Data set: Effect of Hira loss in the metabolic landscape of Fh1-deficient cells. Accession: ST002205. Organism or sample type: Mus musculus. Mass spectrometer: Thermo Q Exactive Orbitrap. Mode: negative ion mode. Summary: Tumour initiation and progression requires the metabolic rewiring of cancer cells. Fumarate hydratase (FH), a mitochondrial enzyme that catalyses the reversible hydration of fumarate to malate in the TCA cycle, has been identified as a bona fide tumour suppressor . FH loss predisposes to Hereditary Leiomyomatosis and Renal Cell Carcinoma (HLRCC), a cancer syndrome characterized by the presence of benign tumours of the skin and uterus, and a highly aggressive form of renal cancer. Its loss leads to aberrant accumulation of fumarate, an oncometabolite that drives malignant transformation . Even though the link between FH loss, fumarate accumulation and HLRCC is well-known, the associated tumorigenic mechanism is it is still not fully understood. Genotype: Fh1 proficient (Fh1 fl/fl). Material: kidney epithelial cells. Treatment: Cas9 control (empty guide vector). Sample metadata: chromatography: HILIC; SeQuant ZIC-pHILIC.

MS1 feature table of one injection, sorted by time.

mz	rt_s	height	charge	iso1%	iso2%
778.562	83	7.4e5	1	46	-
199.171	83	5.7e5	-	-	-
766.526	83	4.8e5	-	-	-
341.307	83	4.7e5	1	28	-
830.593	83	3.4e5	1	40	-
357.150	83	3.1e5	-	-	-
872.603	83	3.0e5	-	-	-
599.323	83	3.0e5	1	40	-
817.545	83	2.9e5	-	-	-
239.060	83	2.7e5	-	-	-
239.130	83	2.2e5	-	-	-
269.213	83	1.9e5	-	-	-
236.106	83	1.8e5	-	-	-
381.193	83	1.7e5	-	-	-
279.161	83	1.7e5	-	-	-
726.546	83	1.5e5	-	-	-
597.306	84	7.9e5	1	29	-
269.140	84	7.8e5	-	-	-
365.140	84	7.8e5	1	21	-
804.578	84	5.4e5	1	52	-
621.306	84	4.7e5	1	36	17
522.285	84	4.6e5	1	25	-
389.328	84	4.1e5	-	-	-
776.550	84	3.8e5	1	50	-
349.145	84	3.5e5	-	-	-
619.290	84	2.1e5	-	-	-
295.135	84	2.1e5	-	-	-
221.155	84	2.0e5	-	-	-
524.301	84	1.7e5	-	-	-
552.275	84	1.6e5	-	-	-
223.134	84	1.3e5	-	-	-
132.868	84	1.3e5	-	-	-
298.073	84	1.2e5	-	-	-
98.813	84	1.0e5	-	-	-
225.187	84	9.7e4	-	-	-
219.165	84	9.6e4	-	-	-
494.254	84	9.4e4	-	-	-
315.255	84	9.3e4	-	-	-
97.041	84	8.6e4	-	-	-
528.274	86	1.9e5	-	-	-
125.900	86	1.6e5	-	-	-
135.067	86	1.6e5	-	-	-
374.140	86	1.5e5	-	-	-
411.240	86	1.1e5	-	-	-
255.124	86	1.0e5	-	-	-
253.145	87	7.9e5	1	13	-
393.229	87	5.5e5	1	22	-
211.134	87	2.6e5	-	-	-
209.155	87	2.1e5	-	-	-
421.242	87	2.0e5	-	-	-
329.234	87	1.6e5	-	-	-
207.139	87	9.8e4	-	-	-
361.297	87	9.4e4	-	-	-
763.563	88	1.1e6	1	41	11
429.081	88	9.2e5	1	26	-
315.291	88	5.2e5	1	21	-
431.222	88	3.7e5	1	25	32
761.549	88	3.1e5	1	44	-
498.291	88	2.6e5	-	-	-
362.173	88	2.5e5	-	-	-
300.088	88	1.5e5	-	-	-
735.532	88	1.5e5	-	-	-
215.039	88	1.5e5	-	-	-
569.275	88	1.4e5	-	-	-
178.844	88	1.1e5	-	-	-
181.054	88	1.0e5	-	-	-
571.290	88	1.0e5	-	-	-
199.134	88	9.7e4	-	-	-
700.530	88	9.1e4	-	-	-
311.224	88	9.0e4	-	-	-
343.171	89	1.0e6	1	25	-
582.343	89	7.1e5	1	29	-
584.359	89	5.2e5	1	34	-
235.134	89	4.8e5	-	-	-
458.241	89	3.9e5	1	28	-
464.316	89	3.2e5	1	19	-
480.311	89	2.9e5	-	-	-
343.322	89	1.7e5	-	-	-
500.280	89	1.5e5	-	-	-
462.300	89	1.5e5	-	-	-
834.586	89	1.4e5	-	-	-
767.531	89	1.4e5	-	-	-
699.497	89	1.1e5	-	-	-
173.119	89	1.1e5	-	-	-
339.182	90	1.1e6	1	22	-
556.327	90	1.0e6	1	31	-
205.160	90	7.1e5	1	16	-
436.284	90	4.5e5	1	20	-
251.129	90	4.2e5	-	-	-
478.295	90	2.4e5	-	-	-
219.171	90	2.0e5	-	-	-
452.279	90	1.5e5	-	-	-
873.607	90	1.4e5	-	-	-
235.122	90	1.1e5	-	-	-
568.363	90	1.0e5	-	-	-
435.252	90	9.4e4	-	-	-
242.177	91	8.0e5	-	-	-
328.156	91	3.1e5	-	-	-
307.167	91	2.3e5	-	-	-
448.308	91	2.3e5	-	-	-
201.023	91	2.0e5	-	-	-
241.051	91	1.9e5	-	-	-
554.311	91	1.9e5	-	-	-
438.300	91	1.7e5	-	-	-
167.038	91	1.5e5	-	-	-
409.237	91	1.3e5	-	-	-
542.348	91	1.3e5	-	-	-
329.160	91	1.2e5	-	-	-
125.900	91	1.2e5	-	-	-
314.141	91	1.1e5	-	-	-
381.204	93	9.7e5	1	23	-
239.093	93	8.1e5	-	-	-
386.183	93	3.6e5	-	-	-
325.157	93	1.9e5	-	-	-
275.093	93	1.9e5	-	-	-
248.990	93	1.8e5	-	-	-
270.099	93	1.5e5	-	-	-
262.146	93	1.4e5	-	-	-
166.041	93	1.1e5	-	-	-
280.120	93	1.1e5	-	-	-
801.579	93	1.1e5	-	-	-
224.791	93	1.0e5	-	-	-
257.140	93	9.7e4	-	-	-
194.083	93	9.3e4	-	-	-
153.092	93	9.2e4	-	-	-
171.103	94	1.0e6	-	-	-
333.078	94	1.0e6	-	-	-
269.104	94	7.3e5	-	-	-
225.077	94	5.5e5	-	-	-
409.109	94	3.2e5	1	29	-
254.104	94	2.9e5	-	-	-
211.098	94	2.8e5	-	-	-
194.119	94	2.7e5	-	-	-
187.098	94	2.4e5	-	-	-
372.160	94	2.2e5	-	-	-
344.151	94	2.0e5	-	-	-
182.010	94	1.9e5	-	-	-
198.078	94	1.9e5	-	-	-
261.114	94	1.7e5	-	-	-
317.125	94	1.7e5	-	-	-
243.124	94	1.5e5	-	-	-
285.135	94	1.5e5	-	-	-
152.072	94	1.5e5	-	-	-
201.114	94	1.4e5	-	-	-
181.088	94	1.2e5	-	-	-
260.130	94	1.2e5	-	-	-
229.145	94	1.0e5	-	-	-
173.082	94	9.3e4	-	-	-
296.115	95	1.0e6	-	-	-
213.077	95	8.2e5	-	-	-
241.072	95	7.9e5	-	-	-
192.067	95	7.5e5	-	-	-
170.083	95	7.5e5	-	-	-
227.093	95	7.0e5	-	-	-
231.136	95	5.8e5	-	-	-
211.062	95	5.8e5	-	-	-
172.098	95	5.7e5	-	-	-
226.109	95	5.5e5	-	-	-
160.044	95	4.9e5	-	-	-
214.072	95	4.9e5	-	-	-
215.093	95	4.7e5	-	-	-
224.093	95	4.2e5	-	-	-
155.035	95	3.6e5	-	-	-
267.124	95	3.4e5	-	-	-
242.104	95	3.4e5	-	-	-
210.077	95	3.3e5	-	-	-
158.083	95	3.3e5	-	-	-
257.104	95	2.9e5	-	-	-
199.098	95	2.9e5	-	-	-
283.119	95	2.6e5	-	-	-
241.109	95	2.5e5	-	-	-
355.141	95	2.4e5	-	-	-
259.119	95	2.1e5	-	-	-
313.130	95	2.1e5	-	-	-
245.103	95	2.1e5	-	-	-
227.129	95	2.1e5	-	-	-
277.109	95	2.0e5	-	-	-
197.082	95	1.9e5	-	-	-
344.183	95	1.9e5	-	-	-
203.093	95	1.8e5	-	-	-
255.088	95	1.8e5	-	-	-
312.146	95	1.6e5	-	-	-
240.125	95	1.5e5	-	-	-
258.099	95	1.5e5	-	-	-
287.114	95	1.5e5	-	-	-
217.108	95	1.4e5	-	-	-
141.056	95	1.3e5	-	-	-
111.045	95	1.3e5	-	-	-
273.135	95	1.2e5	-	-	-
227.056	95	1.0e5	-	-	-
157.051	96	1.2e6	-	-	-
282.099	96	1.1e6	1	20	-
311.115	96	9.5e5	-	-	-
243.088	96	8.4e5	1	10	-
187.061	96	7.5e5	-	-	-
229.072	96	7.0e5	-	-	-
156.067	96	6.9e5	-	-	-
85.029	96	4.3e5	-	-	-
189.041	96	4.1e5	-	-	-
138.086	96	4.0e5	-	-	-
258.146	96	3.6e5	-	-	-
102.056	96	3.3e5	-	-	-
181.062	96	3.2e5	-	-	-
271.119	96	3.1e5	-	-	-
231.088	96	2.9e5	-	-	-
259.083	96	2.6e5	-	-	-
299.114	96	2.0e5	-	-	-
227.990	96	1.8e5	-	-	-
172.062	96	1.8e5	-	-	-
324.146	96	1.8e5	-	-	-
154.064	96	1.8e5	-	-	-
245.067	96	1.7e5	-	-	-
285.099	96	1.5e5	-	-	-
94.993	96	1.5e5	-	-	-
92.022	96	1.5e5	-	-	-
201.077	97	8.6e5	-	-	-
244.120	97	7.2e5	-	-	-
217.120	97	5.9e5	-	-	-
153.072	97	4.5e5	-	-	-
306.077	97	3.0e5	-	-	-
187.109	97	2.8e5	-	-	-
203.057	97	2.6e5	-	-	-
366.166	97	2.5e5	-	-	-
327.109	97	2.4e5	-	-	-
283.083	97	2.2e5	-	-	-
136.071	97	2.2e5	-	-	-
181.070	97	2.1e5	-	-	-
127.040	97	2.0e5	-	-	-
263.114	97	1.8e5	-	-	-
272.115	97	1.7e5	-	-	-
123.057	97	1.6e5	-	-	-
191.020	97	1.6e5	-	-	-
110.072	97	1.5e5	-	-	-
167.054	97	1.4e5	-	-	-
96.970	98	6.3e5	-	-	-
123.902	98	4.7e5	-	-	-
201.088	98	4.7e5	-	-	-
394.171	98	2.9e5	-	-	-
205.065	98	2.1e5	-	-	-
217.072	98	1.6e5	-	-	-
186.077	98	1.2e5	-	-	-
237.092	98	1.2e5	-	-	-
240.088	99	7.3e5	-	-	-
185.046	99	6.0e5	-	-	-
183.146	99	3.4e5	-	-	-
183.016	99	3.0e5	-	-	-
329.125	99	2.2e5	-	-	-
125.901	99	2.0e5	-	-	-
852.577	99	1.0e5	-	-	-
82.070	99	8.9e4	-	-	-
187.007	101	9.9e5	1	9	-
115.040	101	6.1e5	-	-	-
189.077	101	2.5e5	-	-	-
146.083	101	1.9e5	-	-	-
185.065	101	1.7e5	-	-	-
196.098	101	1.7e5	-	-	-
317.083	101	1.6e5	-	-	-
170.046	101	1.6e5	-	-	-
244.100	101	1.4e5	-	-	-
326.125	101	1.3e5	-	-	-
184.109	101	1.3e5	-	-	-
231.051	101	1.3e5	-	-	-
328.141	101	1.2e5	-	-	-
244.131	101	1.1e5	-	-	-
219.102	101	1.0e5	-	-	-
289.088	102	5.5e5	1	24	-
281.100	102	4.9e5	-	-	-
88.040	102	3.3e5	-	-	-
322.078	102	2.5e5	-	-	-
308.058	102	1.2e5	-	-	-
158.054	102	1.1e5	-	-	-
295.083	102	9.4e4	-	-	-
213.186	102	9.2e4	-	-	-
144.067	103	2.2e5	-	-	-
175.062	103	1.8e5	-	-	-
117.056	103	1.2e5	-	-	-
148.034	103	1.1e5	-	-	-
228.052	103	9.9e4	-	-	-
196.073	104	1.8e5	-	-	-
145.014	104	1.3e5	-	-	-
140.920	104	1.3e5	-	-	-
129.033	104	1.1e5	-	-	-
268.740	105	1.4e5	-	-	-
266.741	105	1.4e5	-	-	-
134.047	105	1.2e5	-	-	-
856.607	105	1.1e5	-	-	-
392.070	105	1.0e5	-	-	-
298.030	105	9.5e4	-	-	-
168.059	105	9.2e4	-	-	-
160.062	106	9.5e5	-	-	-
105.961	106	4.5e5	-	-	-
159.066	106	4.0e5	-	-	-
99.056	106	1.4e5	-	-	-
216.060	106	1.2e5	-	-	-
766.539	106	1.1e5	1	58	-
343.064	106	1.1e5	-	-	-
127.898	106	9.4e4	-	-	-
202.073	106	9.2e4	-	-	-
98.967	106	9.0e4	-	-	-
165.020	107	5.2e5	-	-	-
203.104	107	2.0e5	-	-	-
188.057	107	8.9e4	-	-	-
167.852	109	1.1e5	-	-	-
158.046	109	1.0e5	-	-	-
97.030	109	1.0e5	-	-	-
252.088	109	9.9e4	-	-	-
177.023	109	9.9e4	-	-	-
118.051	110	6.1e5	-	-	-
130.051	110	6.0e5	-	-	-
136.992	110	4.3e5	-	-	-
216.088	110	4.0e5	-	-	-
154.037	110	2.7e5	-	-	-
76.970	110	2.2e5	-	-	-
143.916	110	1.9e5	-	-	-
174.077	110	1.7e5	-	-	-
169.850	110	1.4e5	-	-	-
118.918	110	1.1e5	-	-	-
199.073	110	9.8e4	-	-	-
166.047	110	9.1e4	-	-	-
146.046	111	5.2e5	-	-	-
259.130	111	5.1e5	-	-	-
164.036	111	3.0e5	-	-	-
142.051	111	2.2e5	-	-	-
80.917	111	2.1e5	-	-	-
105.936	111	1.8e5	-	-	-
127.051	111	1.3e5	-	-	-
111.009	111	1.2e5	-	-	-
178.816	111	8.9e4	-	-	-
213.056	112	4.7e5	1	16	-
155.072	112	1.5e5	-	-	-
219.165	112	9.9e4	-	-	-
256.087	112	9.0e4	-	-	-
107.934	113	1.1e5	-	-	-
74.025	113	9.3e4	-	-	-
154.064	114	1.3e5	-	-	-
142.917	114	1.2e5	-	-	-
141.003	114	9.0e4	-	-	-
116.035	116	1.1e5	-	-	-
93.035	117	1.0e6	-	-	-
125.901	117	1.1e5	-	-	-
172.958	118	1.1e6	-	-	-
217.083	118	5.5e5	1	11	-
154.948	118	2.2e5	-	-	-
203.002	118	2.0e5	-	-	-
173.958	118	1.2e5	-	-	-
174.955	118	9.2e4	-	-	-
198.861	118	9.2e4	-	-	-
103.999	121	6.7e5	-	-	-
108.996	124	3.1e5	-	-	-
207.103	125	1.8e5	-	-	-
183.076	126	1.6e5	-	-	-
357.049	127	5.2e5	-	-	-
219.165	133	1.1e5	-	-	-
194.906	134	3.9e5	-	-	-
221.183	134	2.1e5	-	-	-
98.949	137	2.1e5	-	-	-
100.946	137	1.3e5	-	-	-
223.029	137	1.2e5	-	-	-
74.992	138	1.2e5	-	-	-
138.020	139	8.9e5	-	-	-
172.992	139	3.4e5	-	-	-
461.161	139	1.8e5	-	-	-
746.515	141	9.8e4	-	-	-
282.253	142	1.3e5	-	-	-
169.066	142	9.2e4	-	-	-
178.844	144	1.2e5	-	-	-
445.203	144	1.1e5	-	-	-
240.144	145	2.1e5	-	-	-
224.791	145	2.1e5	-	-	-
269.249	145	9.1e4	-	-	-
222.792	146	2.3e5	-	-	-
93.009	146	1.3e5	-	-	-
133.066	146	1.3e5	-	-	-
114.936	146	1.1e5	-	-	-
180.841	146	8.9e4	-	-	-
129.092	147	1.1e6	-	-	-
138.020	147	9.4e5	-	-	-
281.249	147	7.3e5	-	-	-
444.200	147	5.7e5	-	-	-
283.265	147	5.5e5	1	24	-
164.083	147	2.0e5	-	-	-
220.793	147	2.0e5	-	-	-
356.173	147	1.1e5	-	-	-
177.092	147	1.1e5	-	-	-
361.261	147	1.1e5	-	-	-
108.022	147	8.9e4	-	-	-
194.083	147	8.9e4	-	-	-
213.186	147	8.7e4	-	-	-
171.103	148	3.7e5	-	-	-
210.114	148	1.3e5	-	-	-
297.244	148	9.9e4	-	-	-
279.234	148	8.9e4	-	-	-
325.157	149	3.0e5	1	24	-
114.936	149	2.8e5	-	-	-
141.067	149	2.5e5	-	-	-
219.171	149	2.4e5	-	-	-
307.167	149	2.3e5	-	-	-
189.132	149	2.1e5	-	-	-
86.000	149	2.0e5	-	-	-
105.990	149	1.5e5	-	-	-
